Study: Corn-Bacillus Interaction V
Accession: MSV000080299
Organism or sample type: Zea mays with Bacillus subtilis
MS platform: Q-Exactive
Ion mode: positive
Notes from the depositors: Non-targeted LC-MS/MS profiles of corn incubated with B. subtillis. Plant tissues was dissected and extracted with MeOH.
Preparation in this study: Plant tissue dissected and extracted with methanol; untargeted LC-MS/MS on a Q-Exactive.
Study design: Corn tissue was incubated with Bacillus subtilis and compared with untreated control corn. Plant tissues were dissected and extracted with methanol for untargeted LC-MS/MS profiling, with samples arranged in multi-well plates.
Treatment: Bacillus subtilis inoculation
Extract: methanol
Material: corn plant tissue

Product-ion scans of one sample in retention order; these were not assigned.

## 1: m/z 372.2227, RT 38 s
ions = [(85.029, 48), (103.076, 374), (116.071, 53), (124.040, 47), (127.040, 45), (130.051, 41), (138.056, 159), (165.112, 1000), (166.050, 353), (166.117, 43), (211.061, 255), (212.093, 77), (219.021, 74), (309.109, 51)]

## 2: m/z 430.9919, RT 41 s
ions = [(90.949, 378), (104.963, 530), (122.975, 262), (140.068, 663), (170.977, 417), (172.990, 669), (178.052, 283), (201.010, 362), (202.967, 245), (216.979, 916), (219.021, 622), (244.997, 657), (263.012, 1000), (310.990, 267)]

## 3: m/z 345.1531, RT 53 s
ions = [(122.028, 42), (136.041, 71), (138.057, 74), (164.034, 415), (165.038, 110), (166.051, 108), (170.027, 151), (182.048, 52), (183.051, 39), (196.043, 146), (203.055, 42), (210.022, 79), (242.048, 157), (345.153, 1000)]

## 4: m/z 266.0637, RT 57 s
ions = [(136.077, 82), (147.044, 504), (148.049, 62), (204.102, 1000), (205.108, 109), (234.041, 65), (266.064, 260)]

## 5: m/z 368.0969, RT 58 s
ions = [(82.878, 44), (171.103, 81), (185.045, 269), (206.043, 1000), (207.010, 53), (207.048, 90), (207.065, 118), (232.932, 54), (368.096, 615)]

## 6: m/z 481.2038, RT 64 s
ions = [(140.070, 93), (259.123, 93), (277.129, 552), (278.133, 125), (302.124, 340), (319.151, 1000), (320.155, 241), (481.204, 260)]

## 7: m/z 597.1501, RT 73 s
ions = [(219.018, 626), (237.028, 811), (313.059, 299), (331.076, 47), (341.055, 1000), (341.122, 48), (342.064, 124), (359.067, 76)]

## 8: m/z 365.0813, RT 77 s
ions = [(76.891, 53), (90.977, 73), (127.040, 74), (136.054, 62), (136.064, 289), (185.042, 1000), (186.048, 57), (203.034, 219), (203.055, 228), (205.047, 103), (323.065, 91), (347.096, 200)]

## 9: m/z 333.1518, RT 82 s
ions = [(86.097, 112), (129.145, 12), (136.041, 13), (154.052, 29), (260.751, 15), (333.152, 1000)]

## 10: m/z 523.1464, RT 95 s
ions = [(127.040, 31), (188.034, 25), (205.051, 164), (248.056, 28), (266.066, 47), (267.088, 126), (272.024, 36), (279.051, 53), (280.079, 378), (281.086, 46), (298.043, 25), (360.139, 27), (501.026, 28), (523.142, 1000)]

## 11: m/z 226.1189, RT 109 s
ions = [(84.961, 58), (98.977, 55), (140.037, 165), (140.049, 82), (155.073, 153), (162.010, 67), (166.053, 55), (167.048, 137), (170.084, 76), (181.037, 55), (181.062, 1000), (182.048, 156), (182.067, 99), (194.048, 131)]

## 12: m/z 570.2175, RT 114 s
ions = [(147.046, 108), (183.099, 410), (184.105, 46), (185.045, 150), (345.114, 69), (345.152, 1000), (346.156, 220)]

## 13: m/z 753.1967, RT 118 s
ions = [(185.042, 116), (218.043, 80), (231.048, 55), (380.050, 46), (380.096, 1000), (381.099, 190), (396.091, 66)]

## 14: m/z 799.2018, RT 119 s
ions = [(185.042, 920), (186.046, 66), (191.055, 150), (203.053, 186), (209.985, 40), (231.048, 530), (232.051, 45), (396.090, 157), (426.101, 1000), (427.104, 221)]

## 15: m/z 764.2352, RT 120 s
ions = [(85.029, 47), (138.055, 44), (166.050, 920), (167.054, 75), (194.045, 1000), (195.048, 103), (212.056, 655), (213.059, 72)]

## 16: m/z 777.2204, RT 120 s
ions = [(123.044, 49), (137.047, 51), (153.054, 54), (166.050, 891), (167.053, 78), (181.037, 122), (194.045, 1000), (195.048, 107), (196.061, 583), (197.064, 65), (212.055, 366), (224.056, 922), (225.059, 129), (242.066, 211)]

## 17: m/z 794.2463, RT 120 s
ions = [(85.029, 41), (153.054, 50), (166.050, 200), (181.037, 111), (194.045, 198), (196.061, 636), (197.064, 66), (212.055, 113), (224.056, 1000), (225.059, 123), (242.066, 495), (243.069, 58)]

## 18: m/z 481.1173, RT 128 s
ions = [(167.070, 148), (229.087, 117), (247.101, 88), (263.111, 89), (291.102, 145), (315.086, 212), (330.110, 395), (331.120, 74), (337.112, 89), (351.122, 164), (353.109, 94), (368.126, 179), (383.149, 1000), (384.152, 254)]

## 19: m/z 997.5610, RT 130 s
ions = [(98.096, 50), (155.118, 83), (229.203, 50), (251.070, 44), (265.086, 155), (464.255, 52), (493.281, 1000), (494.284, 316), (505.281, 90)]

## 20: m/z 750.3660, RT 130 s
ions = [(98.097, 48), (155.120, 77), (214.195, 46), (229.202, 69), (251.075, 53), (265.086, 155), (266.095, 40), (323.053, 61), (464.263, 50), (493.281, 1000), (494.285, 370), (495.297, 44)]

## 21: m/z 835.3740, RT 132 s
ions = [(98.097, 45), (155.118, 91), (229.203, 57), (251.070, 56), (265.086, 145), (464.255, 48), (493.281, 1000), (494.284, 351), (495.287, 42)]

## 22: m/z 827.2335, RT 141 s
ions = [(96.018, 161), (97.026, 146), (113.021, 154), (141.052, 145), (157.047, 183), (169.047, 275), (185.042, 365), (186.050, 154), (231.048, 318), (246.037, 281), (379.088, 395), (409.098, 1000), (410.103, 321), (440.117, 279)]

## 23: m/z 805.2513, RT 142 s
ions = [(123.044, 45), (137.047, 44), (153.055, 61), (166.050, 1000), (167.054, 90), (181.037, 110), (194.045, 250), (195.051, 41), (196.061, 691), (197.064, 74), (224.056, 173), (225.063, 69), (226.071, 84), (256.082, 47)]

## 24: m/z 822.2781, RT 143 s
ions = [(153.055, 65), (166.050, 342), (181.037, 138), (194.045, 96), (196.061, 1000), (197.064, 107), (224.056, 380), (225.062, 114), (226.071, 67), (256.082, 241)]

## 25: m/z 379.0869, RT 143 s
ions = [(83.011, 168), (95.010, 541), (96.018, 518), (97.026, 587), (113.021, 540), (114.029, 135), (125.021, 423), (127.037, 312), (128.045, 226), (139.037, 138), (141.052, 584), (157.047, 465), (169.047, 1000), (379.089, 200)]

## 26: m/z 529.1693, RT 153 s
ions = [(131.072, 118), (140.070, 221), (177.057, 177), (217.050, 66), (232.071, 1000), (233.081, 343), (319.084, 262), (367.209, 526), (368.219, 139), (369.224, 289), (409.221, 294), (410.232, 65), (487.272, 121), (498.154, 68)]

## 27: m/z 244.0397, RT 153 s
ions = [(179.997, 202), (198.008, 1000), (199.011, 82), (216.018, 159), (221.027, 41)]

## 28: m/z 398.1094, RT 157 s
ions = [(97.028, 58), (145.029, 133), (177.055, 1000), (178.058, 96), (195.065, 477), (196.069, 60), (237.110, 59)]

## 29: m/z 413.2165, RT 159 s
ions = [(104.992, 65), (105.071, 54), (251.126, 1000), (252.129, 155), (253.145, 42), (289.105, 214), (329.097, 91)]

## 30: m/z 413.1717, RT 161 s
ions = [(89.060, 119), (109.030, 65), (251.102, 54), (251.126, 1000), (252.130, 111), (289.104, 168), (329.104, 86)]

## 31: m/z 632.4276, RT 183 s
ions = [(115.077, 49), (117.091, 1000), (118.096, 98), (140.070, 90), (175.133, 406), (233.176, 174), (251.188, 88), (367.273, 44), (425.312, 352)]

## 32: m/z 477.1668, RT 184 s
ions = [(89.061, 20), (107.087, 18), (109.031, 18), (127.040, 41), (133.088, 25), (247.859, 24), (288.724, 19), (301.123, 91), (347.109, 105), (444.857, 20), (477.166, 1000)]

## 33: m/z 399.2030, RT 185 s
ions = [(89.060, 57), (101.061, 138), (111.045, 120), (129.056, 134), (133.087, 94), (147.066, 56), (185.045, 55), (237.112, 159), (237.146, 1000), (238.150, 188), (239.164, 128), (271.048, 117), (383.156, 160), (399.201, 404)]

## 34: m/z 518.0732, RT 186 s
ions = [(173.984, 56), (185.000, 112), (295.036, 74), (365.993, 43), (366.037, 1000), (367.040, 179), (518.072, 60)]

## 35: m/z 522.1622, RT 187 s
ions = [(97.030, 106), (127.040, 83), (135.044, 1000), (136.049, 83), (140.070, 62), (153.055, 116), (166.050, 478), (224.059, 67), (279.090, 86)]

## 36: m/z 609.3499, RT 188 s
ions = [(109.933, 50), (140.070, 55), (147.045, 109), (218.222, 56), (230.090, 64), (299.059, 54), (342.097, 55), (360.183, 56), (385.915, 61), (395.081, 112), (413.092, 88), (431.101, 70), (483.941, 60), (609.349, 1000)]

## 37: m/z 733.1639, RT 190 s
ions = [(97.029, 113), (315.056, 62), (331.081, 1000), (332.085, 256), (507.121, 55)]

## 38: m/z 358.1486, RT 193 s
ions = [(85.029, 127), (93.073, 49), (106.066, 114), (155.034, 107), (159.909, 58), (202.111, 52), (206.933, 198), (211.061, 195), (224.943, 72), (255.084, 516), (311.146, 1000), (312.155, 223), (336.683, 64), (358.154, 292)]

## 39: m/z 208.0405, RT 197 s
ions = [(84.960, 1000), (102.970, 207), (120.981, 91), (125.986, 154), (143.997, 401), (149.060, 67), (166.050, 155)]

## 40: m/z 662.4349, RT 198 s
ions = [(115.075, 74), (117.091, 1000), (118.094, 73), (175.133, 435), (176.137, 44), (233.175, 159), (251.186, 41), (291.217, 44), (447.348, 77), (483.353, 112), (484.359, 44)]

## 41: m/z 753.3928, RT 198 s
ions = [(105.083, 21), (117.027, 25), (135.176, 23), (146.964, 21), (228.055, 25), (234.193, 23), (276.028, 22), (447.301, 43), (691.406, 116), (692.399, 53), (693.385, 38), (753.389, 1000)]

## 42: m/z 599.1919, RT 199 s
ions = [(81.071, 44), (105.071, 72), (133.067, 159), (140.069, 42), (141.020, 41), (161.060, 1000), (162.065, 139), (181.035, 57), (193.086, 917), (194.091, 69), (210.025, 65), (236.956, 43), (402.108, 138), (595.545, 41)]

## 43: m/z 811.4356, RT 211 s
ions = [(118.859, 44), (359.226, 43), (749.444, 94), (750.445, 53), (751.424, 68), (789.811, 49), (811.430, 1000)]

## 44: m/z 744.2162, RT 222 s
ions = [(119.050, 52), (147.044, 1000), (148.048, 69), (166.050, 984), (167.055, 43), (181.050, 277), (184.076, 122), (195.005, 65)]

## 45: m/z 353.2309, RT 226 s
ions = [(119.050, 34), (147.044, 255), (148.088, 21), (230.140, 84), (308.904, 31), (321.077, 13), (353.230, 1000)]

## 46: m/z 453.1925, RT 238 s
ions = [(90.977, 54), (130.899, 59), (131.051, 297), (161.061, 180), (163.076, 140), (232.933, 60), (257.997, 44), (282.907, 73), (295.158, 45), (336.890, 47), (413.274, 302), (438.404, 47), (450.478, 56), (453.189, 1000)]

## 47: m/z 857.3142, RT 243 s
ions = [(119.051, 59), (147.044, 1000), (148.048, 118), (283.019, 188)]

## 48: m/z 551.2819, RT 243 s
ions = [(81.071, 52), (95.086, 87), (140.070, 38), (147.045, 64), (184.075, 96), (296.162, 42), (330.911, 46), (433.199, 51), (551.283, 1000)]

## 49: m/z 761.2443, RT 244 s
ions = [(119.049, 112), (120.967, 46), (147.044, 1000), (148.049, 96), (181.050, 117), (184.073, 188), (207.066, 122), (371.113, 228), (372.122, 58)]

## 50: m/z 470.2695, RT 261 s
ions = [(103.040, 90), (105.070, 180), (133.065, 281), (161.060, 1000), (162.065, 89), (193.089, 447), (194.091, 59), (278.190, 292), (279.198, 83)]

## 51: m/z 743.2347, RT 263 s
ions = [(91.054, 63), (107.049, 90), (119.049, 134), (147.044, 1000), (148.049, 98), (167.070, 359), (181.050, 329), (201.055, 109), (233.081, 122), (261.076, 86), (387.144, 273), (415.138, 223), (416.142, 60), (601.515, 73)]

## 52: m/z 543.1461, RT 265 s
ions = [(90.977, 49), (153.020, 268), (331.309, 57), (422.194, 62), (424.908, 57), (543.147, 1000)]

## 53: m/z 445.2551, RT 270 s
ions = [(105.070, 212), (133.065, 1000), (188.143, 479), (189.147, 68), (279.126, 40), (335.257, 67), (377.132, 83)]

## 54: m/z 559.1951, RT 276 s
ions = [(105.071, 139), (107.050, 142), (133.065, 241), (149.061, 76), (161.060, 1000), (162.066, 132), (191.073, 177), (192.074, 41), (193.086, 737), (194.092, 142), (215.072, 130), (288.924, 64), (395.154, 153)]

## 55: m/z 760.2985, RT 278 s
ions = [(86.097, 122), (125.001, 72), (147.044, 561), (167.072, 64), (184.073, 1000), (185.077, 191), (383.149, 445), (384.160, 92), (575.520, 65)]

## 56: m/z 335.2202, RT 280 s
ions = [(81.071, 88), (123.118, 106), (124.112, 235), (136.052, 1000), (204.935, 73), (242.140, 47), (335.219, 982)]

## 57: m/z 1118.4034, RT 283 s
ions = [(119.049, 133), (147.044, 1000), (148.048, 91), (167.070, 107), (181.052, 49), (245.081, 783), (246.084, 134), (307.102, 48), (339.123, 81), (367.118, 89), (368.130, 50), (399.144, 192), (417.163, 52), (563.203, 107)]

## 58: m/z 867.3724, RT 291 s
ions = [(86.097, 47), (140.070, 97), (437.202, 113), (453.167, 1000), (454.172, 271), (455.173, 42)]

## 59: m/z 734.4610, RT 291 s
ions = [(134.982, 107), (147.044, 71), (177.057, 61), (184.073, 86), (437.138, 44), (437.193, 1000), (438.197, 302), (621.501, 45), (622.499, 50)]

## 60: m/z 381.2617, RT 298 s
ions = [(381.131, 148), (381.194, 32), (381.216, 41), (381.261, 1000)]

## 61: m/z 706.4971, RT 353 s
ions = [(327.078, 97), (383.141, 258), (439.203, 505), (440.207, 125), (495.266, 1000), (496.269, 275), (551.328, 438), (552.332, 139), (576.508, 95), (577.511, 55), (607.391, 365), (608.395, 135), (663.454, 232), (664.458, 87)]

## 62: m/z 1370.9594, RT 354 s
ions = [(327.077, 76), (383.141, 243), (384.145, 66), (439.203, 617), (440.207, 209), (495.266, 1000), (496.269, 369), (551.329, 408), (552.332, 172), (607.392, 460), (608.395, 210), (663.454, 693), (664.458, 365), (665.462, 66)]

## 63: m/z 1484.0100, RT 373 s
ions = [(81.070, 47), (134.982, 76), (184.074, 61), (519.293, 292), (520.296, 87), (597.485, 57), (709.477, 60), (797.518, 1000), (798.521, 504), (799.527, 65)]

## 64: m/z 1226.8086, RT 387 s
ions = [(203.107, 148), (219.175, 82), (259.144, 46), (259.169, 1000), (260.173, 166)]

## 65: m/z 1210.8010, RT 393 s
ions = [(203.107, 125), (219.178, 60), (259.169, 1000), (260.177, 140), (615.495, 141), (616.498, 91), (617.511, 301), (618.526, 46)]

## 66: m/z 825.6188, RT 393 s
ions = [(165.091, 115), (242.154, 172), (260.164, 171), (261.152, 49), (262.253, 115), (270.148, 192), (288.159, 329), (306.170, 289), (307.179, 50), (316.154, 149), (334.165, 824), (335.168, 194), (352.176, 1000), (353.180, 217)]

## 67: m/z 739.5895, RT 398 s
ions = [(216.139, 130), (234.149, 102), (244.133, 200), (262.144, 105), (272.128, 48), (280.154, 88), (290.138, 208), (306.279, 44), (308.149, 1000), (309.152, 211), (326.160, 90), (599.503, 45)]

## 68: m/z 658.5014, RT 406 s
ions = [(89.061, 20), (117.093, 21), (124.081, 12), (133.087, 10), (227.095, 21), (297.211, 30), (322.131, 22), (416.246, 10), (434.251, 72), (435.260, 19), (545.372, 10), (546.377, 188), (547.379, 68), (658.502, 1000)]

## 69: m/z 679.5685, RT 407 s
ions = [(81.071, 162), (83.087, 167), (95.086, 251), (190.123, 269), (192.138, 419), (264.123, 1000), (265.131, 170), (282.133, 835), (439.202, 189), (495.266, 468), (551.341, 170), (551.504, 907), (552.505, 297), (607.391, 197)]

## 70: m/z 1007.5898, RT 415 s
ions = [(95.086, 50), (323.095, 44), (405.140, 58), (406.193, 53), (421.139, 51), (461.131, 41), (521.314, 41), (659.371, 61), (683.373, 179), (684.369, 60), (777.563, 41), (939.602, 1000), (940.605, 697), (941.628, 133)]

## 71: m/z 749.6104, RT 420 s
ions = [(353.230, 1000), (354.233, 186), (749.606, 918)]
